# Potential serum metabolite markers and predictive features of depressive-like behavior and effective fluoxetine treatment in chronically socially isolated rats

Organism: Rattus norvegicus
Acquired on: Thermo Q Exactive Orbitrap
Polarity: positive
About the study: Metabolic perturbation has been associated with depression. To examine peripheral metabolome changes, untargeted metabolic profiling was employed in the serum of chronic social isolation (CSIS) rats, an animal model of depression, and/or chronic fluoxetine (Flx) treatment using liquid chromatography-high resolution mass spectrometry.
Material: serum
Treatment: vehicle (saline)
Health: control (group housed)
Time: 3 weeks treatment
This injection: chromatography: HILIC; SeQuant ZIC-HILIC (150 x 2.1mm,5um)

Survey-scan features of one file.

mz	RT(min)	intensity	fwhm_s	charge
133.0520	4.75	5.0e4	20	-
343.3391	4.75	4.7e4	16	-
209.1378	4.75	3.1e4	39	-
60.0809	4.75	2.7e4	46	-
367.3389	4.75	2.6e4	13	-
121.0394	4.80	7.5e5	13	-
202.2161	4.80	6.3e5	13	-
88.0391	4.80	5.4e5	49	-
297.1006	4.80	2.9e5	16	-
184.0965	4.80	2.6e5	16	-
372.3460	4.80	2.6e5	16	1
245.0913	4.80	2.3e5	20	1
331.2118	4.80	2.0e5	16	1
209.0723	4.80	1.4e5	16	-
140.0471	4.80	9.4e4	13	-
370.3305	4.80	9.3e4	26	-
416.3723	4.80	7.8e4	16	-
199.1436	4.80	7.7e4	16	-
65.5582	4.80	6.7e4	10	-
74.0599	4.80	6.0e4	26	-
156.0417	4.80	4.9e4	16	-
159.1237	4.80	4.0e4	26	-
214.0162	4.80	4.0e4	26	-
371.3701	4.80	3.0e4	23	-
478.4088	4.80	2.7e4	26	-
105.0445	4.80	2.7e4	29	-
79.9897	4.80	2.5e4	23	-
316.2838	4.80	2.4e4	29	-
304.2992	4.80	2.4e4	56	-
134.0710	4.80	2.4e4	40	-
149.0458	4.80	2.3e4	56	-
200.0914	4.80	2.3e4	33	-
68.0495	4.80	2.2e4	20	-
147.0914	4.80	2.2e4	30	-
124.0875	4.80	2.2e4	39	-
240.1142	4.86	1.2e6	16	1
191.0811	4.86	2.6e5	16	-
200.2004	4.86	2.3e5	20	1
137.0455	4.86	2.0e5	13	-
308.1166	4.86	1.9e5	20	-
125.1071	4.86	8.1e4	33	-
378.3204	4.91	1.7e5	16	1
219.2089	4.91	1.5e5	13	-
280.1537	4.91	8.6e4	16	-
346.2578	4.91	6.7e4	13	-
262.2181	4.91	5.6e4	13	-
216.2317	4.91	4.2e4	23	-
83.0807	4.91	3.7e4	33	-
252.1950	4.91	3.2e4	33	-
227.1023	4.91	1.9e4	37	-
225.1229	4.97	2.8e5	23	1
243.1334	4.97	9.8e4	26	-
585.2694	4.97	9.1e4	20	1
218.1975	4.97	8.8e4	13	-
301.1386	4.97	5.9e4	30	-
233.0740	4.97	3.2e4	13	-
240.1950	4.97	3.1e4	23	-
279.0970	4.97	3.0e4	30	-
137.0588	4.97	3.0e4	16	-
94.0651	4.97	2.1e4	13	-
83.0739	4.97	2.1e4	29	-
219.1740	5.02	7.1e5	20	1
199.0211	5.02	1.2e5	23	-
296.0041	5.02	4.9e4	20	-
149.1072	5.02	4.4e4	36	-
136.1119	5.02	3.2e4	83	-
423.2741	5.02	2.4e4	36	-
194.0657	5.07	7.0e5	23	1
177.0392	5.07	6.9e5	23	1
204.1381	5.07	4.0e5	13	1
283.1105	5.07	2.2e5	17	-
291.0485	5.07	2.0e5	23	-
129.0181	5.07	1.5e5	20	-
564.0637	5.07	1.1e5	17	-
173.0959	5.07	9.8e4	13	-
141.0180	5.07	7.6e4	23	-
340.2505	5.07	6.8e4	20	-
244.2630	5.07	6.5e4	23	-
113.0232	5.07	5.2e4	20	-
95.0126	5.07	4.9e4	20	-
274.0221	5.07	4.6e4	20	-
122.0598	5.07	3.8e4	93	-
265.1105	5.07	3.7e4	23	-
111.0075	5.07	3.4e4	17	-
188.0916	5.07	2.5e4	30	-
174.1851	5.13	7.0e5	13	1
325.0846	5.13	5.3e5	23	1
231.0972	5.13	1.4e5	17	-
537.1336	5.13	1.3e5	13	-
250.0375	5.13	1.3e5	20	-
347.0664	5.13	1.1e5	20	-
156.1382	5.13	8.8e4	17	-
458.2013	5.13	5.1e4	26	-
572.3414	5.13	4.8e4	30	-
412.1628	5.13	4.6e4	23	-
216.1954	5.13	4.5e4	13	-
100.0392	5.13	4.1e4	96	-
202.1434	5.13	3.6e4	23	-
332.2787	5.13	3.3e4	20	-
206.0655	5.13	2.6e4	13	-
240.1226	5.13	2.6e4	13	-
274.0778	5.13	2.4e4	13	-
614.4237	5.13	2.1e4	20	-
247.1283	5.19	7.0e5	20	1
168.0652	5.19	5.2e5	89	-
172.0602	5.19	3.7e5	17	1
129.0657	5.19	3.5e5	17	-
247.0919	5.19	2.0e5	17	-
214.1798	5.19	1.7e5	17	-
267.0969	5.19	1.4e5	17	-
450.3781	5.19	1.2e5	17	1
288.2526	5.19	1.0e5	23	1
187.1075	5.19	1.0e5	20	-
345.2529	5.19	9.2e4	13	-
228.1953	5.19	8.7e4	63	-
269.0738	5.19	8.0e4	17	-
115.0501	5.19	7.9e4	17	-
147.0762	5.19	5.9e4	20	-
124.0756	5.19	4.3e4	73	-
186.1487	5.19	3.7e4	17	-
234.1444	5.19	3.7e4	17	-
220.0999	5.19	3.0e4	17	-
204.0865	5.19	2.8e4	40	-
294.2268	5.19	2.7e4	69	-
233.0505	5.19	2.5e4	20	-
114.1276	5.19	2.4e4	27	-
166.0495	5.19	2.3e4	30	-
211.0686	5.24	1.6e6	20	1
229.1179	5.24	1.1e6	20	1
150.0548	5.24	5.6e5	89	1
171.0762	5.24	5.2e5	17	1
350.2894	5.24	3.3e5	17	1
148.0424	5.24	2.9e5	47	-
269.1102	5.24	2.8e5	20	1
84.0442	5.24	2.7e5	33	-
395.1441	5.24	1.6e5	30	1
560.4298	5.24	1.5e5	23	1
120.0443	5.24	1.3e5	17	-
184.0601	5.24	7.3e4	69	-
406.3518	5.24	6.1e4	13	-
227.0425	5.24	6.0e4	20	-
294.1693	5.24	5.5e4	17	-
190.1071	5.24	5.5e4	13	-
189.0798	5.24	4.9e4	20	-
384.3462	5.24	4.6e4	63	-
338.3408	5.24	4.2e4	73	-
169.0969	5.24	4.0e4	20	-
170.0810	5.24	3.9e4	30	-
284.1309	5.24	3.5e4	17	-
189.0790	5.24	2.5e4	30	-
80.0368	5.24	2.3e4	56	-
174.0759	5.24	2.2e4	27	-
201.1019	5.24	2.1e4	20	-
377.1447	5.30	7.5e5	23	1
253.1177	5.30	3.1e5	23	1
137.1072	5.30	2.9e5	23	-
124.1119	5.30	2.4e5	23	-
271.1282	5.30	1.3e5	27	1
318.2268	5.30	1.1e5	20	-
148.1118	5.30	9.4e4	20	-
188.1279	5.30	5.2e4	23	-
238.1115	5.30	4.3e4	33	-
182.0810	5.30	3.8e4	40	-
142.0860	5.30	2.8e4	99	-
85.0395	5.30	2.8e4	126	-
123.0803	5.30	2.4e4	37	-
136.0214	5.30	2.1e4	73	-
264.0781	5.30	2.1e4	20	-
359.1590	5.30	1.9e4	17	-
116.0704	5.35	6.3e5	57	-
74.0963	5.35	6.0e5	66	1
138.0912	5.35	1.3e5	33	-
399.1262	5.35	5.7e4	23	-
540.4980	5.35	5.6e4	13	-
130.0609	5.35	5.6e4	47	-
494.4044	5.35	4.4e4	13	-
156.0653	5.35	4.3e4	23	-
125.0707	5.35	2.5e4	93	-
91.0583	5.35	2.3e4	50	-
256.1750	5.35	2.3e4	43	-
100.0788	5.35	2.1e4	20	-
377.1678	5.35	2.1e4	17	-
183.0683	5.41	7.0e5	13	1
234.2059	5.41	4.5e5	17	1
158.1173	5.41	2.7e5	17	-
538.4820	5.41	2.2e5	17	1
526.4818	5.41	6.8e4	13	-
165.0577	5.41	6.0e4	13	-
196.1693	5.41	5.8e4	20	-
223.1437	5.41	3.9e4	20	-
230.0454	5.41	2.7e4	23	-
112.0755	5.41	2.4e4	43	-
447.3820	5.41	2.0e4	69	-
512.4665	5.47	5.3e5	13	1
83.0577	5.47	4.0e5	53	-
98.0599	5.47	3.0e5	178	-
378.3205	5.47	1.6e5	17	-
317.9704	5.47	1.6e5	17	-
267.0580	5.47	1.5e5	17	-
208.0640	5.47	1.4e5	30	-
254.1107	5.47	1.2e5	23	-
315.9726	5.47	1.1e5	20	-
550.3916	5.47	9.6e4	20	1
582.2895	5.47	8.8e4	17	1
160.1330	5.47	5.6e4	17	-
165.0908	5.47	5.6e4	17	-
103.9551	5.47	5.1e4	202	-
162.0758	5.47	4.8e4	37	-
213.1230	5.47	4.6e4	20	-
230.0115	5.47	4.2e4	20	-
172.0423	5.47	4.1e4	23	-
319.9677	5.47	4.0e4	13	-
258.2060	5.47	3.4e4	37	-
191.0448	5.47	3.3e4	17	-
536.4662	5.47	3.0e4	13	-
197.0919	5.47	2.5e4	23	-
420.3310	5.47	2.3e4	27	-
115.0753	5.47	2.2e4	37	-
113.0344	5.52	1.4e6	13	1
232.1288	5.52	1.3e6	20	1
245.0763	5.52	7.3e5	13	1
88.0392	5.52	7.2e5	43	-
281.1060	5.52	5.4e5	20	1
215.1023	5.52	5.2e5	20	1
329.1270	5.52	4.7e5	20	1
130.0861	5.52	4.2e5	172	-
200.1642	5.52	3.6e5	37	1
510.4509	5.52	3.2e5	13	1
180.0652	5.52	3.0e5	17	-
225.0059	5.52	2.8e5	20	-
173.0918	5.52	2.2e5	20	-
489.1454	5.52	2.0e5	13	-
242.0321	5.52	2.0e5	20	-
128.0704	5.52	2.0e5	23	-
145.0493	5.52	1.9e5	20	-
370.3672	5.52	1.7e5	20	1
127.0864	5.52	1.4e5	20	-
256.1093	5.52	1.2e5	23	-
394.1699	5.52	1.2e5	13	-
118.1224	5.52	1.0e5	20	-
498.4507	5.52	9.5e4	13	-
343.3392	5.52	7.6e4	20	-
105.1102	5.52	7.5e4	23	-
368.3515	5.52	6.9e4	20	-
503.1277	5.52	5.7e4	13	-
257.1125	5.52	5.4e4	40	-
258.1065	5.52	4.4e4	17	-
151.0961	5.52	4.4e4	109	-
154.0608	5.52	4.4e4	13	-
559.1754	5.52	4.0e4	13	-
212.1488	5.52	3.9e4	87	-
206.0843	5.52	3.7e4	37	-
293.1119	5.52	3.7e4	23	-
511.1284	5.52	3.4e4	13	-
186.1121	5.52	3.4e4	23	-
139.0864	5.52	3.3e4	33	-
207.1125	5.52	3.0e4	23	-
306.0999	5.52	2.6e4	23	-
280.0906	5.52	2.5e4	50	-
202.1072	5.52	2.4e4	37	-
89.0708	5.52	2.4e4	53	-
108.0806	5.52	2.2e4	69	-
177.0656	5.52	2.0e4	43	-
585.2693	5.57	1.7e5	17	1
278.2320	5.57	1.7e5	17	-
294.1266	5.57	1.7e5	17	-
484.4351	5.57	1.6e5	17	-
482.4194	5.57	5.5e4	13	-
290.2319	5.57	4.2e4	17	-
556.3284	5.57	2.6e4	20	-
124.0999	5.57	2.6e4	70	-
162.0547	5.63	1.2e6	20	1
84.0573	5.63	5.5e5	50	-
170.1173	5.63	1.7e5	53	-
476.3731	5.63	7.9e4	13	-
320.0347	5.63	6.1e4	13	-
126.0218	5.63	4.9e4	17	-
240.1954	5.63	4.6e4	17	-
604.2736	5.63	4.1e4	17	-
202.0529	5.63	1.9e4	17	-
233.1127	5.69	5.3e5	13	1
111.0915	5.69	4.3e5	17	-
454.3882	5.69	3.6e5	13	-
456.4038	5.69	2.2e5	13	1
450.3571	5.69	1.6e5	13	1
342.2631	5.69	1.3e5	17	-
764.6379	5.69	1.2e5	17	1
250.0375	5.69	1.0e5	17	-
480.2765	5.69	9.2e4	20	-
184.0366	5.69	7.8e4	17	-
263.9931	5.69	7.7e4	20	-
280.0479	5.69	6.2e4	17	-
263.0869	5.69	5.8e4	13	-
416.1096	5.69	5.4e4	17	-
306.1803	5.69	4.5e4	13	-
144.0442	5.69	4.5e4	17	-
376.3412	5.69	3.8e4	10	-
498.2873	5.69	3.6e4	20	-
175.0711	5.69	2.7e4	13	-
292.1186	5.69	2.6e4	13	-
256.0729	5.69	2.6e4	13	-
133.0632	5.69	2.5e4	47	-
226.1798	5.69	2.5e4	30	-
187.0863	5.74	6.1e5	13	-
210.0758	5.74	3.7e5	23	-
533.3246	5.74	3.5e5	20	1
123.0915	5.74	3.4e5	23	-
452.3724	5.74	3.0e5	13	1
147.0631	5.74	2.3e5	13	-
310.1295	5.74	1.4e5	27	1
246.2056	5.74	9.0e4	20	-
442.3880	5.74	8.5e4	13	-
516.2981	5.74	8.1e4	17	-
446.3248	5.74	6.4e4	13	-
83.0810	5.74	5.8e4	20	-
137.0456	5.74	5.1e4	27	-
809.4425	5.74	4.8e4	13	-
440.3724	5.74	4.4e4	17	-
736.6062	5.74	3.5e4	13	-
126.0547	5.74	2.6e4	20	-
191.0772	5.80	8.9e5	17	1
182.1537	5.80	7.1e5	17	1
213.0591	5.80	3.6e5	13	-
148.0715	5.80	1.0e5	13	-
134.0268	5.80	4.2e4	17	-
338.1654	5.85	5.4e5	17	-
414.3569	5.85	4.6e5	13	1
127.0500	5.85	3.0e5	17	-
208.0966	5.85	1.5e5	17	-
412.3412	5.85	1.4e5	13	-
350.1201	5.85	1.2e5	24	-
348.3100	5.85	1.1e5	13	-
162.0910	5.85	7.4e4	17	-
129.1045	5.85	5.6e4	13	-
175.1227	5.85	2.7e4	40	-
422.3253	5.91	2.4e5	17	-
300.2889	5.91	1.3e5	14	-
144.0806	5.91	8.9e4	20	-
85.0275	5.91	7.2e4	33	-
807.4280	5.91	6.4e4	17	-
239.1484	5.91	4.7e4	76	-
267.1713	5.91	4.1e4	109	-
133.0632	5.91	3.6e4	43	-
76.0393	5.91	3.3e4	136	-
85.0258	5.91	3.1e4	30	-
176.1132	5.91	3.0e4	27	-
114.0549	5.91	2.3e4	47	-
147.0914	5.97	1.7e6	13	1
104.1068	5.97	1.7e6	13	-
102.0660	5.97	1.1e6	23	-
531.3089	5.97	8.7e5	13	1
83.0579	5.97	8.6e5	37	-
146.9801	5.97	8.5e5	244	-
84.0572	5.97	7.7e5	27	-
396.3099	5.97	6.6e5	13	1
181.0790	5.97	6.3e5	13	-
514.2824	5.97	6.0e5	13	1
342.3358	5.97	5.4e5	13	-
386.3255	5.97	5.1e5	17	1
102.1275	5.97	4.9e5	20	1
63.2740	5.97	4.7e5	13	-
64.0159	5.97	3.8e5	33	-
118.0649	5.97	3.0e5	27	-
394.2940	5.97	3.0e5	17	1
366.3357	5.97	2.8e5	13	1
122.0962	5.97	2.7e5	20	-
132.0680	5.97	2.5e5	13	-
164.0526	5.97	2.4e5	13	-
370.3668	5.97	2.4e5	13	1
235.0892	5.97	2.3e5	17	-
171.0914	5.97	2.1e5	13	-
120.0555	5.97	1.6e5	96	-
165.0468	5.97	1.5e5	13	-
195.1225	5.97	1.5e5	175	-
390.3356	5.97	1.4e5	13	-
130.0649	5.97	1.2e5	17	-
368.3516	5.97	1.1e5	13	-
455.2669	5.97	9.9e4	13	-
145.9852	5.97	9.8e4	146	-
88.1118	5.97	9.7e4	17	-
180.0703	5.97	8.9e4	13	-
135.0914	5.97	8.7e4	23	-
384.3099	5.97	5.3e4	20	-
121.0839	5.97	4.5e4	33	-
60.0809	5.97	3.9e4	40	-
103.0534	5.97	3.8e4	14	-
119.0894	5.97	3.6e4	33	-
73.0272	5.97	3.5e4	17	-
144.9790	5.97	3.5e4	40	-
71.0604	5.97	3.4e4	123	-
111.0201	5.97	3.2e4	27	-
61.0281	5.97	3.1e4	30	-
94.0650	5.97	3.0e4	27	-
392.2778	5.97	2.5e4	23	-
105.0442	5.97	2.4e4	47	-
105.9532	5.97	2.4e4	123	-
146.0814	5.97	2.3e4	23	-
159.1238	5.97	2.1e4	30	-
219.0971	6.02	1.5e6	17	1
190.0495	6.02	1.1e6	17	1
